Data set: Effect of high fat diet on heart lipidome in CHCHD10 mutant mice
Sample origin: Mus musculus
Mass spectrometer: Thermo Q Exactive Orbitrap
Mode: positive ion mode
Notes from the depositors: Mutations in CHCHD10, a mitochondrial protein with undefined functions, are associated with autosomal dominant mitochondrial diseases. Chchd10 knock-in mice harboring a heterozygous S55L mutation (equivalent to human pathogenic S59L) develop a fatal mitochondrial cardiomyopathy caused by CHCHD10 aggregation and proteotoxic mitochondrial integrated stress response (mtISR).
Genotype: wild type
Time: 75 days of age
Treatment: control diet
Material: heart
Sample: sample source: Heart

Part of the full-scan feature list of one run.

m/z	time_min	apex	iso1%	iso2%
855.743	22.73	7.7e5	64	-
591.570	22.73	6.1e5	-	-
675.534	22.73	5.3e5	60	-
712.682	22.73	4.2e5	-	-
583.567	22.73	4.0e5	-	-
882.763	22.73	3.9e5	-	-
751.559	22.73	3.4e5	-	-
860.490	22.73	3.1e5	-	-
1062.881	22.73	3.1e5	-	-
651.534	22.75	3.8e6	44	-
788.615	22.75	2.9e6	45	15
760.643	22.75	2.2e6	64	-
587.504	22.75	2.1e6	47	-
608.633	22.75	1.5e6	40	-
694.680	22.75	1.2e6	-	-
816.704	22.75	1.2e6	37	-
759.634	22.75	1.1e6	-	-
932.788	22.75	1.1e6	82	-
891.783	22.75	1.0e6	-	-
548.474	22.75	7.9e5	-	-
794.566	22.75	7.8e5	37	-
784.584	22.75	7.2e5	48	-
614.622	22.75	6.1e5	52	-
661.610	22.75	6.0e5	-	-
723.731	22.75	5.9e5	53	-
809.585	22.75	5.6e5	-	-
769.556	22.75	5.2e5	-	-
776.558	22.75	5.2e5	-	-
565.554	22.75	5.0e5	-	-
698.645	22.75	4.5e5	-	-
838.628	22.75	4.0e5	-	-
958.806	22.75	4.0e5	-	-
613.518	22.75	3.9e5	-	-
610.583	22.75	3.6e5	-	-
748.526	22.75	3.4e5	-	-
722.627	22.75	3.3e5	-	-
614.521	22.75	3.0e5	-	-
994.329	22.77	5.5e6	88	84
884.733	22.77	1.5e6	74	-
1128.315	22.77	7.0e5	109	105
907.777	22.77	5.2e5	-	-
660.557	22.77	4.5e5	-	-
944.739	22.77	4.5e5	-	-
923.768	22.77	4.4e5	-	-
822.716	22.77	4.0e5	-	-
1060.828	22.77	3.0e5	-	-
629.586	22.77	2.7e5	-	-
872.708	22.79	2.2e6	63	-
1032.819	22.79	1.5e6	72	40
836.676	22.79	8.4e5	-	-
635.595	22.79	6.5e5	40	-
746.663	22.79	5.7e5	55	-
881.758	22.79	5.4e5	-	-
617.584	22.79	3.8e5	27	-
786.659	22.81	1.9e6	-	-
796.700	22.81	6.5e5	68	-
853.495	22.81	4.8e5	-	-
704.691	22.81	3.8e5	-	-
824.599	22.81	3.0e5	-	-
846.724	22.81	2.7e5	-	-
834.717	22.83	3.2e6	66	-
576.507	22.83	2.7e6	-	-
1029.807	22.83	9.8e5	-	-
835.486	22.83	9.8e5	49	-
917.799	22.83	7.2e5	-	-
699.594	22.83	3.6e5	-	-
682.634	22.85	9.5e5	52	-
708.648	22.85	9.2e5	49	-
852.516	22.85	7.3e5	-	-
385.273	22.85	5.5e5	23	-
605.531	22.85	3.3e5	-	-
1189.765	22.85	3.1e5	-	-
1171.752	22.87	6.4e5	78	-
607.507	22.87	5.8e5	44	-
762.596	22.87	3.4e5	-	-
772.682	22.87	3.3e5	-	-
665.460	22.87	3.1e5	-	-
526.431	22.87	2.7e5	-	-
828.649	22.89	3.9e6	57	20
860.732	22.89	3.8e6	60	-
886.747	22.89	2.3e6	64	-
910.749	22.89	1.5e6	68	-
1028.802	22.89	1.2e6	-	-
636.554	22.89	8.2e5	-	-
1058.814	22.89	6.9e5	-	-
737.057	22.89	5.5e5	-	-
1054.818	22.89	5.1e5	80	44
726.695	22.89	3.7e5	-	-
793.612	22.89	2.9e5	-	-
647.596	22.89	2.7e5	-	-
646.648	22.91	1.8e6	41	-
810.659	22.91	1.5e6	52	-
696.686	22.91	1.1e6	46	-
653.662	22.91	1.1e6	31	-
862.693	22.91	9.6e5	58	-
794.619	22.91	9.0e5	-	-
937.768	22.91	7.7e5	-	-
837.679	22.91	6.2e5	-	-
936.818	22.91	4.5e5	-	-
820.846	22.91	4.1e5	-	-
710.629	22.93	2.5e6	49	18
664.659	22.93	2.0e6	58	14
684.613	22.93	1.8e6	42	-
892.717	22.93	1.8e6	79	28
1182.926	22.93	4.0e5	-	-
589.519	22.93	3.6e5	-	-
550.628	22.93	3.4e5	-	-
766.577	22.93	3.3e5	-	-
609.524	22.93	3.1e5	-	-
1068.348	22.95	4.4e6	91	92
762.660	22.95	4.0e6	45	15
736.644	22.95	4.0e6	54	16
615.534	22.95	1.0e6	45	-
782.644	22.95	7.2e5	62	-
1030.815	22.95	5.7e5	41	-
970.839	22.95	5.3e5	-	-
622.649	22.95	5.2e5	-	-
969.835	22.95	4.8e5	-	-
958.788	22.95	4.3e5	-	-
551.503	22.95	3.7e5	-	-
853.516	22.95	3.6e5	-	-
965.799	22.95	3.5e5	-	-
774.273	22.95	3.4e5	-	-
482.405	22.95	3.3e5	-	-
1035.815	22.95	3.1e5	-	-
820.737	22.95	2.8e5	-	-
735.061	22.95	2.7e5	-	-
810.717	22.97	2.8e6	59	-
938.778	22.97	1.3e6	67	-
913.766	22.97	1.2e6	-	-
653.549	22.97	1.1e6	52	-
893.796	22.97	1.0e6	43	-
888.707	22.97	9.2e5	70	-
1187.748	22.97	7.9e5	-	-
662.947	22.97	7.2e5	51	39
687.626	22.97	6.0e5	-	-
857.757	22.97	5.4e5	42	-
865.766	22.97	5.2e5	-	-
784.660	22.97	4.6e5	-	-
784.700	22.97	4.3e5	-	-
829.694	22.97	4.2e5	-	-
966.805	22.97	4.2e5	-	-
958.842	22.97	4.1e5	44	-
944.826	22.97	3.7e5	-	-
632.527	22.97	3.2e5	-	-
473.398	22.97	2.8e5	-	-
836.731	22.99	4.3e6	60	21
722.664	22.99	3.5e6	52	-
919.814	22.99	1.3e6	-	-
661.612	22.99	4.7e5	-	-
696.649	23.00	2.8e6	-	-
871.735	23.00	1.4e6	-	-
809.491	23.00	1.3e6	-	-
962.792	23.00	1.3e6	-	-
1042.823	23.00	1.2e6	-	-
765.577	23.00	8.8e5	-	-
964.795	23.00	7.9e5	-	-
915.728	23.02	1.1e6	-	-
914.724	23.02	8.4e5	-	-
507.347	23.04	5.4e6	36	-
331.190	23.04	4.7e6	-	-
599.554	23.04	4.5e6	-	-
387.252	23.04	3.8e6	-	-
549.394	23.04	3.6e6	52	-
395.367	23.04	3.2e6	22	-
409.382	23.04	3.0e6	-	-
643.473	23.04	3.0e6	20	-
728.569	23.04	2.8e6	-	-
796.569	23.04	2.7e6	-	-
585.539	23.04	2.6e6	57	-
427.284	23.04	2.5e6	-	-
263.127	23.04	2.2e6	-	-
781.612	23.04	1.8e6	-	-
259.242	23.04	1.8e6	-	-
355.335	23.04	1.5e6	-	-
339.304	23.04	9.9e5	-	-
493.331	23.04	8.9e5	-	-
551.409	23.04	8.2e5	-	-
543.491	23.04	7.3e5	-	-
373.237	23.06	6.0e6	37	-
575.409	23.06	5.4e6	48	-
838.667	23.06	5.3e6	-	-
327.304	23.06	4.8e6	-	-
563.409	23.06	3.9e6	44	-
727.566	23.06	3.7e6	-	-
617.455	23.06	3.6e6	55	-
495.346	23.06	3.6e6	52	-
477.445	23.06	3.4e6	25	-
823.657	23.06	3.3e6	-	-
481.331	23.06	3.3e6	28	-
657.488	23.06	2.8e6	58	-
463.429	23.06	2.8e6	21	-
453.299	23.06	2.6e6	-	-
630.553	23.06	2.5e6	-	-
1142.366	23.06	2.5e6	104	104
611.554	23.06	2.2e6	36	-
764.573	23.06	2.1e6	-	-
381.351	23.06	1.8e6	-	-
367.336	23.06	1.7e6	-	-
725.549	23.06	1.7e6	52	-
285.257	23.06	1.6e6	-	-
469.332	23.06	7.9e5	-	-
483.347	23.06	7.7e5	-	-
435.398	23.06	7.6e5	-	-
531.492	23.06	6.0e5	-	-
888.764	23.08	5.5e6	62	-
739.566	23.08	5.3e6	65	-
545.508	23.08	4.7e6	38	-
685.519	23.08	4.5e6	51	-
833.584	23.08	4.2e6	-	-
796.708	23.08	3.8e6	-	-
631.471	23.08	3.6e6	56	-
600.558	23.08	3.3e6	-	-
589.425	23.08	3.1e6	-	-
341.320	23.08	3.1e6	21	-
439.284	23.08	2.9e6	-	-
521.362	23.08	2.7e6	32	-
413.268	23.08	2.7e6	-	-
465.445	23.08	2.1e6	-	-
590.428	23.08	2.0e6	-	-
475.429	23.08	1.9e6	-	-
407.367	23.08	1.6e6	-	-
371.221	23.08	1.6e6	-	-
299.273	23.08	1.5e6	-	-
273.257	23.08	1.4e6	-	-
251.127	23.08	9.1e5	-	-
636.702	23.08	8.7e5	-	-
355.226	23.08	7.8e5	-	-
597.539	23.08	7.3e5	-	-
914.779	23.10	3.2e6	60	-
731.575	23.10	2.4e6	-	-
319.190	23.10	2.4e6	-	-
381.242	23.10	1.6e6	-	-
313.289	23.10	1.6e6	-	-
359.221	23.10	1.5e6	-	-
271.242	23.10	1.4e6	-	-
950.733	23.10	1.2e6	-	-
423.289	23.10	6.4e5	-	-
912.763	23.12	2.1e6	-	-
824.662	23.12	1.4e6	-	-
353.320	23.12	1.2e6	-	-
328.308	23.12	1.2e6	-	-
862.747	23.14	4.9e6	65	-
388.255	23.14	1.2e6	-	-
636.664	23.14	8.5e5	-	-
339.289	23.14	5.9e5	-	-
1016.767	23.16	8.2e5	-	-
788.675	23.18	4.9e6	55	-
890.723	23.18	4.5e6	52	-
938.779	23.18	2.2e6	54	-
940.738	23.18	1.0e6	82	-
651.534	23.18	8.1e5	-	-
648.738	23.18	7.5e5	-	-
873.753	23.18	6.9e5	-	-
864.706	23.20	5.2e6	62	-
604.538	23.20	3.9e6	23	-
966.753	23.20	1.5e6	96	-
383.330	23.20	7.2e5	-	-
650.521	23.20	6.4e5	-	-
750.559	23.20	6.2e5	-	-
810.717	23.20	5.3e5	-	-
651.647	23.20	5.1e5	-	-
1188.753	23.20	4.5e5	-	-
633.637	23.20	3.5e5	-	-
629.550	23.22	5.7e6	-	-
815.695	23.22	2.0e6	-	-
710.665	23.22	9.0e5	-	-
634.540	23.22	6.6e5	-	-
635.541	23.22	5.7e5	-	-
750.659	23.22	5.0e5	-	-
961.861	23.22	4.8e5	-	-
549.487	23.22	4.6e5	-	-
653.548	23.22	4.5e5	-	-
624.506	23.22	4.1e5	-	-
946.842	23.22	3.9e5	-	-
1082.849	23.22	3.9e5	-	-
834.716	23.22	3.3e5	-	-
1001.891	23.22	3.1e5	-	-
1032.834	23.24	4.1e6	69	28
842.708	23.24	2.9e6	-	-
838.692	23.24	2.7e6	-	-
940.794	23.24	2.2e6	58	-
724.716	23.24	1.4e6	55	-
904.737	23.24	1.1e6	71	-
1042.784	23.24	9.2e5	75	-
956.803	23.24	6.5e5	-	-
776.675	23.24	6.2e5	47	-
522.561	23.24	5.3e5	-	-
385.273	23.24	5.0e5	-	-
684.649	23.24	4.7e5	-	-
902.792	23.24	3.8e5	-	-
617.513	23.24	3.6e5	-	-
754.728	23.24	3.4e5	-	-
1190.766	23.24	3.3e5	-	-
884.777	23.24	2.9e5	78	-
773.275	23.24	2.8e5	-	-
995.330	23.24	2.7e5	-	-
398.435	23.24	2.6e5	-	-
738.660	23.26	4.5e6	49	-
878.722	23.26	2.4e6	53	37
712.644	23.26	2.3e6	55	16
997.867	23.26	1.1e6	64	28
1023.883	23.26	9.9e5	71	36
631.565	23.26	9.5e5	48	-
632.633	23.26	7.0e5	-	-
680.691	23.26	6.7e5	46	-
982.820	23.26	5.2e5	82	-
822.753	23.26	4.5e5	-	-
844.710	23.26	4.2e5	-	-
698.255	23.26	4.2e5	65	-
642.603	23.26	3.8e5	-	-
551.503	23.26	3.7e5	-	-
920.312	23.26	3.6e5	-	-
607.565	23.26	3.6e5	-	-
960.857	23.26	3.2e5	-	-
1049.897	23.26	3.0e5	-	-
692.691	23.26	2.9e5	-	-
810.600	23.28	5.9e6	46	-
834.599	23.28	5.5e6	44	-
792.553	23.28	4.9e6	42	23
786.600	23.28	4.0e6	52	-
760.584	23.28	3.7e6	50	13
806.569	23.28	3.7e6	48	-
838.748	23.28	3.2e6	50	14
836.614	23.28	3.0e6	40	-
758.568	23.28	2.6e6	40	-
768.553	23.28	2.5e6	50	-
788.617	23.28	2.1e6	45	-
782.569	23.28	2.1e6	53	-
784.584	23.28	1.3e6	-	-
776.557	23.28	1.1e6	-	-
787.667	23.28	1.0e6	-	-
794.645	23.28	9.5e5	-	-
532.411	23.28	8.7e5	-	-
748.527	23.28	8.6e5	46	-
802.690	23.28	8.0e5	-	-
734.568	23.28	8.0e5	-	-
921.829	23.28	7.6e5	46	-
790.537	23.28	6.8e5	-	-
832.583	23.28	6.1e5	-	-
759.635	23.28	6.0e5	39	-
875.789	23.28	5.2e5	-	-
894.807	23.28	5.1e5	82	-
341.305	23.28	4.3e5	-	-
652.538	23.28	4.0e5	-	-
657.582	23.28	3.9e5	-	-
846.291	23.28	3.5e5	-	-
972.856	23.28	3.5e5	-	-
638.570	23.28	3.1e5	-	-
695.011	23.28	3.0e5	-	-
948.853	23.28	3.0e5	64	-
694.634	23.28	3.0e5	-	-
986.873	23.28	2.7e5	81	-
864.764	23.30	5.6e6	57	20
916.738	23.30	3.9e6	70	-
1008.834	23.30	3.0e6	57	-
1100.860	23.30	6.1e5	79	-
974.873	23.30	5.8e5	51	-
618.513	23.30	4.2e5	-	-
660.952	23.30	3.4e5	-	-
948.967	23.30	2.9e5	-	-
1018.784	23.32	2.5e6	77	-
856.724	23.32	2.0e6	-	-
1059.850	23.32	1.4e6	-	-
1070.853	23.32	1.1e6	72	-
870.695	23.32	1.1e6	61	-
726.659	23.32	9.6e5	49	-
750.696	23.32	9.6e5	59	14
662.947	23.32	8.5e5	51	-
614.572	23.32	6.8e5	-	-
860.732	23.32	3.1e5	-	-
1068.349	23.32	2.8e5	-	-
837.521	23.34	3.5e6	43	13
1044.799	23.34	2.1e6	71	-
802.764	23.34	7.3e5	65	-
613.571	23.34	6.9e5	-	-
886.788	23.34	4.3e5	-	-
945.826	23.34	3.8e5	-	-
828.778	23.34	3.4e5	-	-
526.431	23.34	3.4e5	-	-
776.749	23.34	2.9e5	-	-
930.754	23.34	2.8e5	-	-
698.665	23.36	7.0e5	62	-
907.759	23.36	6.1e5	-	-
768.744	23.36	3.7e5	-	-
852.708	23.36	3.3e5	-	-
724.681	23.38	2.2e6	46	-
942.808	23.38	1.4e6	86	-
967.813	23.38	6.9e5	-	-
632.528	23.38	5.7e5	-	-
1035.851	23.38	4.7e5	-	-
412.451	23.38	4.3e5	-	-
1046.856	23.38	3.9e5	-	-
689.643	23.38	3.8e5	-	-
1076.862	23.38	3.7e5	-	-
832.883	23.38	3.2e5	-	-
680.480	23.38	2.8e5	-	-
739.055	23.38	2.7e5	-	-
752.675	23.40	1.7e6	57	-
896.710	23.40	6.9e5	-	-
